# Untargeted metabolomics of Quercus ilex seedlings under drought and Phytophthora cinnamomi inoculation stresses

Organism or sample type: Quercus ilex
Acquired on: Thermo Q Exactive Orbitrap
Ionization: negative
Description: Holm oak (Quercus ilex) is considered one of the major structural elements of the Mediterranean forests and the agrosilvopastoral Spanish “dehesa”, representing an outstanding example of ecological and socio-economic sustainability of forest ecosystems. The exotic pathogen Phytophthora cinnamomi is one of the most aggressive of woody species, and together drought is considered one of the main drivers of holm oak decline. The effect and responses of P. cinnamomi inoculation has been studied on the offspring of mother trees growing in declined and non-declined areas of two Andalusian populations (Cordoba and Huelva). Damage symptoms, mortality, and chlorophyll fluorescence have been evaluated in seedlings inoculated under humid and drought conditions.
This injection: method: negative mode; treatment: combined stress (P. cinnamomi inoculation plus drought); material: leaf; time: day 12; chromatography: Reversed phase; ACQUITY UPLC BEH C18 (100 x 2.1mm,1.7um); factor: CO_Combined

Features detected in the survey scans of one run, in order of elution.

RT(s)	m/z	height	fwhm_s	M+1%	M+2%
297	100.9335	3.9e6	31	-	-
297	451.2185	1.7e6	3	23	-
297	571.2029	5.2e6	3	30	7
297	199.0975	2.5e6	3	13	-
297	271.1186	1.6e6	3	21	-
297	525.1975	1.5e6	3	28	-
297	431.1193	9.3e5	3	21	-
298	110.9757	2.1e6	2	-	-
298	531.0386	1.3e6	4	28	-
298	631.0937	4.5e6	3	30	8
298	269.1005	3.5e6	3	13	-
298	517.2648	2.9e6	3	25	7
298	299.0898	1.8e6	3	13	-
298	927.1108	1.8e6	3	44	16
298	315.1060	1.1e6	3	16	-
298	441.0828	1.0e6	3	-	-
299	391.1033	3.2e6	3	21	-
299	91.0036	7.1e6	3	-	-
299	305.1240	3.1e6	3	17	-
299	497.1696	2.1e6	3	30	-
299	407.1095	1.9e6	3	21	6
299	219.1236	1.2e6	2	-	-
299	503.1225	3.8e6	3	31	8
299	281.1392	3.7e6	3	18	-
299	448.1820	3.7e6	3	21	5
299	215.0924	3.6e6	3	10	-
299	517.1377	2.8e6	4	33	7
299	817.3861	2.8e6	2	45	17
299	551.1509	2.2e6	4	26	-
299	569.1873	1.5e6	3	33	-
299	485.1876	1.3e6	3	24	-
299	530.1085	1.1e6	3	37	-
299	471.1713	9.9e5	3	23	-
300	537.1725	1.5e6	4	33	-
300	338.1244	1.9e6	3	-	-
300	699.2503	8.1e5	3	26	-
300	529.2501	7.8e5	3	-	-
301	481.1715	3.0e6	2	32	-
301	609.1094	1.5e6	3	33	-
301	451.1244	2.8e6	3	24	-
301	495.1508	1.2e6	3	25	-
301	553.1562	1.1e6	3	23	-
301	565.1171	9.7e5	3	33	-
301	366.1191	7.1e6	3	18	4
301	119.0501	4.4e6	3	8	-
301	407.0620	1.1e6	3	17	-
301	307.0798	9.7e5	3	-	-
301	175.0974	9.7e5	3	-	-
302	523.1816	6.3e6	3	27	-
302	405.1302	3.6e6	3	22	-
302	637.1536	1.6e6	3	28	-
302	607.1646	1.2e6	3	35	-
302	575.1544	9.7e5	4	28	-
302	391.1609	9.2e5	3	-	-
302	257.1030	1.7e6	3	13	-
302	433.2093	8.2e5	2	31	-
302	521.1873	3.3e6	3	24	-
302	217.1080	1.8e6	3	10	-
302	553.1923	1.2e6	3	26	-
302	311.0383	1.2e6	3	-	-
302	361.1403	1.1e6	3	21	-
303	197.0454	9.5e5	3	-	-
303	593.2447	9.5e5	3	24	-
303	339.1291	9.3e5	3	-	-
303	555.0752	5.0e6	2	28	6
303	583.1852	3.9e6	3	22	5
303	613.1924	3.6e6	3	34	10
303	567.1692	2.2e6	3	20	-
303	539.0596	1.9e6	3	21	-
303	734.1228	1.8e6	3	83	-
303	469.1926	1.4e6	3	22	-
303	509.0697	9.9e5	3	-	-
303	505.1710	9.2e5	2	24	-
303	385.1138	3.3e6	3	17	-
303	112.9816	2.4e6	7	-	-
303	477.0593	1.7e6	3	24	28
303	427.1820	1.2e6	3	21	-
303	447.1870	1.1e6	3	28	-
304	113.9888	7.3e6	26	-	-
304	393.1764	2.2e6	12	17	-
304	511.1118	9.4e5	4	34	-
304	559.1406	8.6e5	4	-	-
304	134.8945	8.0e5	10	-	-
304	429.1530	5.1e6	4	20	35
304	571.2028	2.8e6	3	29	6
304	765.2819	2.2e6	3	37	12
304	161.0243	2.0e6	3	11	-
304	89.0243	1.4e6	7	-	-
304	456.1720	1.4e6	3	21	-
304	215.0924	6.6e6	3	11	-
304	525.1976	4.1e6	3	28	6
304	469.0752	3.0e6	3	20	-
304	110.9757	2.2e6	3	-	-
304	379.1143	1.4e6	3	16	-
305	100.9335	5.6e6	17	-	-
305	475.1454	9.4e5	3	-	-
305	361.1504	9.0e5	3	-	-
305	112.9819	2.5e6	7	-	-
305	285.1342	1.3e6	3	17	-
305	511.1427	1.4e6	3	32	-
305	541.1327	1.4e6	3	26	-
306	527.2343	8.5e5	6	26	-
306	429.0828	8.2e5	3	-	-
306	375.1658	8.2e5	3	-	-
306	499.1798	7.5e6	3	25	4
306	483.1638	2.1e6	3	23	-
306	415.1607	9.9e5	5	20	-
306	420.0935	9.3e5	3	19	-
306	421.1630	2.0e6	2	19	28
306	555.2078	1.4e6	3	35	-
307	91.0036	5.9e6	5	-	-
307	601.2137	3.0e6	3	27	7
307	567.2084	9.3e5	3	31	-
307	451.2185	2.4e6	3	21	-
307	485.1879	1.4e6	3	19	-
308	225.1131	6.0e6	3	14	-
308	112.9817	2.5e6	6	-	-
308	365.1813	1.1e6	3	-	-
308	112.9820	2.6e6	5	-	-
308	553.1922	1.0e6	3	29	-
308	495.1509	9.0e5	3	37	-
309	161.0818	9.0e5	3	-	-
309	451.1376	1.4e6	3	26	37
309	529.1535	5.0e6	3	26	5
309	627.2293	3.4e6	3	30	8
309	513.1376	2.8e6	3	22	-
309	453.1015	2.0e6	3	19	-
309	110.9757	1.9e6	5	-	-
309	563.2342	1.9e6	3	27	-
309	495.2084	1.7e6	5	22	-
309	581.2230	1.6e6	3	34	-
309	585.2186	1.0e6	3	28	-
309	435.1297	3.7e6	3	26	5
309	483.0910	1.3e6	3	21	-
309	503.1174	1.2e6	3	23	-
310	112.9821	2.7e6	2	-	-
310	433.2084	8.4e5	3	26	-
310	415.1123	9.2e5	2	28	-
310	301.1192	4.9e6	2	19	-
310	401.1815	3.8e6	2	21	-
310	201.1132	3.2e6	3	11	-
310	465.1036	2.3e6	3	25	-
310	469.1690	1.6e6	3	23	-
310	285.1343	1.3e6	3	16	-
311	235.9260	2.4e6	115	-	-
311	182.0821	1.5e6	3	11	-
311	441.1613	1.2e6	3	21	-
311	216.9283	1.2e6	28	-	-
311	91.0036	6.4e6	2	-	-
311	477.0674	4.8e6	3	20	5
311	521.1768	4.4e6	4	28	7
311	217.1080	1.5e6	3	11	-
311	167.0348	1.5e6	4	10	-
312	267.0849	3.4e6	3	12	-
312	317.1028	1.3e6	3	17	-
312	335.0721	1.0e6	3	16	-
312	497.1300	2.9e6	3	24	-
312	493.1350	1.7e6	3	25	-
312	427.1819	1.3e6	3	18	-
312	195.0662	1.2e6	3	11	-
312	463.1470	8.1e5	3	22	-
312	125.0971	8.0e5	3	-	-
312	441.0827	1.3e6	3	28	-
312	611.1228	1.1e6	3	27	-
313	417.0438	5.8e6	3	20	3
313	301.0354	1.0e6	3	19	-
313	403.1608	1.6e6	3	22	-
313	391.1035	1.2e6	3	22	-
313	507.2079	9.3e5	3	-	-
313	477.1120	8.9e5	2	-	-
313	377.1815	6.2e6	3	18	3
313	553.2134	3.0e6	6	30	7
313	535.2028	1.3e6	3	27	-
313	445.1700	1.0e6	4	24	-
314	581.2234	1.1e6	3	27	-
314	329.0665	8.0e5	3	22	-
314	597.2187	8.2e5	3	29	-
315	409.1351	3.9e6	3	17	-
315	357.0614	3.6e6	3	21	-
315	259.1661	2.0e6	3	15	-
315	119.0501	1.8e6	3	8	-
315	471.0543	1.8e6	3	26	-
315	403.0670	1.4e6	3	19	-
315	231.0273	1.8e6	3	9	-
315	549.1724	1.3e6	3	34	-
315	567.2078	1.1e6	3	30	-
315	441.1612	3.1e6	3	22	-
315	271.1163	2.7e6	3	12	-
315	301.1056	1.7e6	2	10	-
315	387.1294	1.6e6	3	19	-
315	317.1215	1.2e6	2	14	-
315	501.1228	1.1e6	3	24	-
316	511.2394	1.6e6	3	23	-
316	391.1608	1.2e6	5	22	-
316	359.1346	2.0e6	5	19	-
316	186.1135	2.8e6	3	10	-
316	361.1403	1.4e6	3	22	-
316	427.1819	1.1e6	3	18	-
316	305.1604	1.4e6	3	15	-
317	110.9757	2.2e6	7	-	-
317	393.1555	4.3e6	5	21	-
317	269.1006	2.1e6	3	13	-
317	299.0899	1.0e6	3	-	-
317	605.1656	8.3e5	2	32	-
317	387.0908	3.0e6	4	17	-
317	175.0247	2.8e6	7	7	-
317	315.1061	1.3e6	3	-	-
317	449.1088	1.3e6	3	24	-
317	483.1121	1.2e6	3	22	-
318	495.1873	2.1e6	3	28	-
318	483.1637	1.5e6	3	22	-
318	601.2135	1.3e6	3	33	-
318	363.1658	8.9e5	6	-	-
318	365.1451	8.0e5	3	15	-
318	245.0930	4.1e6	3	14	-
318	138.0195	1.1e6	3	-	-
318	421.1627	9.9e5	3	-	-
319	499.1798	4.5e6	3	24	-
319	481.1350	1.0e6	3	20	-
319	100.9335	6.5e6	5	-	-
319	605.1854	3.5e6	3	29	8
319	591.1329	3.4e6	2	30	-
319	433.0411	2.7e6	3	-	-
319	589.1687	2.4e6	3	27	-
319	491.1923	1.8e6	2	30	-
319	559.1794	1.5e6	3	28	-
319	477.0674	1.2e6	4	-	-
319	547.1564	8.6e5	3	29	-
319	577.0598	8.5e5	3	21	-
319	593.0760	8.4e5	3	28	-
319	527.1685	7.7e5	3	33	-
320	521.1771	6.5e6	4	27	-
320	477.1400	6.2e6	3	26	4
320	547.0703	1.3e6	3	25	-
320	407.1345	1.2e6	3	24	-
320	315.0720	1.2e6	3	18	-
320	204.0665	7.8e5	3	-	-
320	100.9335	7.3e6	1	-	-
320	164.9569	6.6e6	50	-	-
320	91.0036	6.3e6	10	-	-
320	363.1296	1.6e6	3	15	-
321	521.2018	1.9e6	3	24	-
321	211.0610	1.3e6	2	-	-
321	401.1814	1.3e6	2	19	-
321	331.1219	1.2e6	2	19	-
321	635.1961	1.2e6	2	26	-
321	423.1505	9.3e5	3	-	-
321	110.9757	5.9e6	2	-	-
321	321.1105	5.7e6	3	14	-
321	787.2665	5.4e6	3	40	11
321	112.9813	3.0e6	5	-	-
321	409.1352	2.7e6	3	21	-
321	395.1920	8.4e5	3	23	-
321	855.2546	7.9e5	2	33	-
322	461.1664	6.9e6	3	21	-
322	130.9440	5.9e6	5	-	-
322	117.9286	3.1e6	5	11	-
322	78.9590	3.1e6	134	-	-
322	509.2234	2.7e6	3	-	-
322	414.0617	2.2e6	3	22	-
322	114.9896	2.0e6	214	-	-
322	165.0555	1.4e6	3	-	-
322	463.2550	8.3e5	3	20	-
322	619.1797	8.1e5	3	29	-
322	91.0036	6.8e6	4	-	-
322	549.1723	6.2e6	3	30	-
322	377.1814	2.8e6	3	20	-
322	112.9888	2.2e6	6	-	-
322	553.1747	1.8e6	3	22	-
322	537.1590	1.2e6	3	24	-
322	529.1534	1.1e6	2	34	-
322	449.0725	9.2e5	3	26	-
322	131.9442	8.7e5	4	-	-
322	126.9049	8.1e5	5	-	-
322	597.2187	5.3e6	3	31	7
322	413.1453	2.0e6	3	18	-
322	551.2123	1.8e6	3	-	-
322	114.9339	1.4e6	5	-	-
322	235.0222	2.0e6	3	-	-
322	161.0607	7.9e5	3	-	-
323	879.2140	1.4e6	3	53	17
323	413.2179	6.7e6	2	25	5
323	641.1357	2.7e6	3	28	8
323	123.0450	1.6e6	3	9	-
323	629.2656	8.2e5	2	-	-
323	403.1606	7.8e5	4	33	-
323	112.9815	2.7e6	7	-	-
323	555.2079	1.4e6	3	27	-
323	461.1220	1.0e6	4	25	-
324	129.0556	4.1e6	3	7	-
324	309.0355	3.0e6	3	11	-
324	325.0514	2.0e6	3	12	-
324	553.2300	1.3e6	2	28	-
324	333.9990	1.0e6	3	-	-
324	463.1717	1.0e6	4	27	-
324	319.0343	1.0e6	3	-	-
324	363.1198	6.7e6	3	19	3
324	359.1346	6.3e6	3	16	8
324	287.0536	3.6e6	3	10	-
324	401.1427	2.4e6	2	19	-
324	575.2706	1.4e6	2	32	-
324	435.1656	8.3e5	3	30	-
324	537.1974	2.6e6	3	32	-
324	499.1797	2.5e6	3	23	-
324	493.1927	2.5e6	4	-	-
324	483.0910	1.3e6	3	20	-
324	217.1080	8.2e5	4	20	-
325	375.1658	4.3e6	3	18	-
325	453.1014	1.9e6	3	22	-
325	427.1818	1.2e6	3	21	-
325	507.1502	7.4e6	3	26	6
325	505.1928	6.0e6	3	23	-
325	373.0538	4.4e6	3	17	-
325	261.1342	2.4e6	3	13	-
325	457.1118	8.2e5	3	22	-
325	377.1240	5.3e6	4	21	4
325	435.1297	3.3e6	3	26	-
326	433.1138	4.5e6	3	24	-
326	621.1434	3.0e6	3	26	-
326	389.1240	2.7e6	3	20	-
326	539.2132	1.6e6	3	32	-
326	467.1670	1.4e6	3	22	-
326	305.1142	3.2e6	3	16	-
326	503.1173	2.5e6	3	23	-
326	91.0036	5.8e6	4	-	-
327	317.1215	1.9e6	3	15	-
327	301.1056	1.7e6	3	-	-
327	421.1138	1.4e6	3	23	-
327	547.1563	9.3e5	3	28	-
327	271.1163	3.1e6	3	12	-
327	649.1901	2.7e6	3	29	11
327	535.1065	2.2e6	3	27	-
327	587.1901	1.1e6	2	29	-
327	375.1294	9.9e5	3	20	-
327	665.2065	2.7e6	3	33	8
327	619.2008	2.1e6	3	34	12
327	417.0438	1.2e6	3	19	-
327	393.1190	9.7e5	3	21	-
328	439.1819	1.9e6	3	20	-
328	645.2398	1.7e6	3	36	-
328	759.2293	9.3e5	3	44	-
328	549.1724	5.7e6	3	27	8
328	483.1621	1.6e6	3	26	12
328	453.1765	8.8e5	3	-	-
328	505.1572	8.3e5	3	33	-
328	485.1879	8.2e5	5	27	-
328	201.1132	4.4e6	4	12	-
328	567.2082	3.0e6	3	30	8
328	415.0881	1.9e6	3	21	8
328	637.0808	1.6e6	3	40	-
328	613.0831	1.5e6	3	-	-
328	713.0756	1.5e6	3	30	-
328	521.2024	1.3e6	3	27	-
328	507.2082	9.5e5	3	27	32
329	729.0917	5.0e6	3	33	10
329	633.2163	4.5e6	3	36	7
329	679.2214	4.1e6	3	32	8
329	399.1294	4.1e6	3	19	3
329	663.2060	3.4e6	3	30	-
329	625.1407	8.8e5	3	35	-
329	459.1491	1.7e6	3	-	-
329	601.2057	1.6e6	3	32	27
329	509.2235	6.6e6	3	24	-
329	577.2110	2.8e6	3	27	-
329	393.1765	2.1e6	3	18	-
329	315.1237	1.2e6	3	19	-
330	91.0036	6.3e6	6	-	-
330	377.1815	4.1e6	4	20	-
330	345.1341	2.1e6	3	22	-
330	445.1693	1.4e6	4	21	-
330	375.1449	9.1e5	3	28	-
330	375.1657	4.8e6	3	19	-
330	112.9822	2.9e6	3	-	-
330	200.1291	9.8e5	3	-	-
330	489.1249	9.3e5	3	23	-
330	603.2292	2.8e6	3	27	-
330	451.1034	2.2e6	3	26	-
330	443.1534	1.9e6	3	23	-
330	166.9936	8.8e5	8	-	-
330	415.1246	8.3e5	3	20	-
331	433.2083	1.1e6	12	26	-
331	511.2398	1.6e6	3	30	-
331	503.1405	8.0e5	3	23	-
331	137.0242	3.1e6	2	9	-
331	195.0662	1.5e6	3	13	-
331	523.1821	8.7e5	4	29	-
332	451.1245	9.4e5	3	23	-
332	523.2026	5.6e6	6	22	-
332	273.0769	4.0e6	3	16	-
332	387.0696	3.3e6	3	20	-
332	487.1456	1.5e6	3	-	-
332	319.0821	1.3e6	3	18	-
332	265.0751	1.3e6	3	12	-
332	531.1695	8.3e5	3	26	-
332	495.1874	2.3e6	3	27	-
332	591.1904	1.7e6	3	31	-
332	563.1947	8.3e5	3	27	-
332	479.2134	7.7e5	6	-	-
333	449.0725	6.4e6	3	21	5
333	249.0225	1.7e6	3	16	-
